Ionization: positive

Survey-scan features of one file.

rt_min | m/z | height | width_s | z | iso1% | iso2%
17.05 | 229.143 | 1.1e1 | 3 | - | - | -
17.06 | 607.608 | 3.4e1 | 7 | - | - | -
17.06 | 512.533 | 1.6e1 | 7 | - | - | -
17.06 | 495.463 | 1.5e1 | 3 | - | - | -
17.06 | 315.166 | 1.0e1 | 3 | - | - | -
17.06 | 538.541 | 3.2e1 | 14 | - | - | -
17.06 | 630.602 | 2.9e1 | 7 | - | - | -
17.06 | 217.112 | 2.1e1 | 3 | - | - | -
17.06 | 484.501 | 1.2e1 | 4 | - | - | -
17.06 | 731.723 | 9.1e0 | 7 | - | - | -
17.07 | 536.523 | 3.0e1 | 4 | - | - | -
17.07 | 558.497 | 2.5e1 | 3 | - | - | -
17.07 | 559.500 | 2.1e1 | 5 | - | - | -
17.07 | 702.686 | 2.0e1 | 6 | - | - | -
17.07 | 414.280 | 1.5e1 | 4 | - | - | -
17.07 | 557.490 | 1.4e1 | 6 | - | - | -
17.07 | 541.563 | 1.1e1 | 4 | - | - | -
17.08 | 552.552 | 3.6e1 | 3 | - | - | -
17.08 | 649.656 | 2.6e1 | 4 | - | - | -
17.08 | 551.532 | 2.6e1 | 5 | - | - | -
17.08 | 534.522 | 2.2e1 | 5 | - | - | -
17.08 | 504.461 | 1.2e1 | 7 | - | - | -
17.08 | 185.116 | 6.1e0 | 4 | - | - | -
17.09 | 662.666 | 3.6e1 | 10 | - | - | -
17.09 | 605.577 | 3.3e1 | 7 | - | - | -
17.09 | 616.580 | 3.2e1 | 6 | - | - | -
17.09 | 672.638 | 3.1e1 | 9 | - | - | -
17.09 | 611.647 | 2.4e1 | 3 | - | - | -
17.09 | 215.135 | 2.3e1 | 3 | - | - | -
17.10 | 638.665 | 3.5e1 | 3 | - | - | -
17.10 | 602.568 | 3.3e1 | 5 | - | - | -
17.10 | 589.546 | 2.9e1 | 9 | - | - | -
17.10 | 587.553 | 1.9e1 | 5 | - | - | -
17.10 | 575.424 | 1.9e1 | 8 | - | - | -
17.10 | 129.989 | 1.3e1 | 4 | - | - | -
17.10 | 638.568 | 1.2e1 | 4 | - | - | -
17.11 | 666.665 | 3.4e1 | 4 | - | - | -
17.11 | 579.569 | 3.0e1 | 6 | - | - | -
17.11 | 736.558 | 3.0e1 | 4 | - | - | -
17.11 | 560.527 | 2.0e1 | 7 | - | - | -
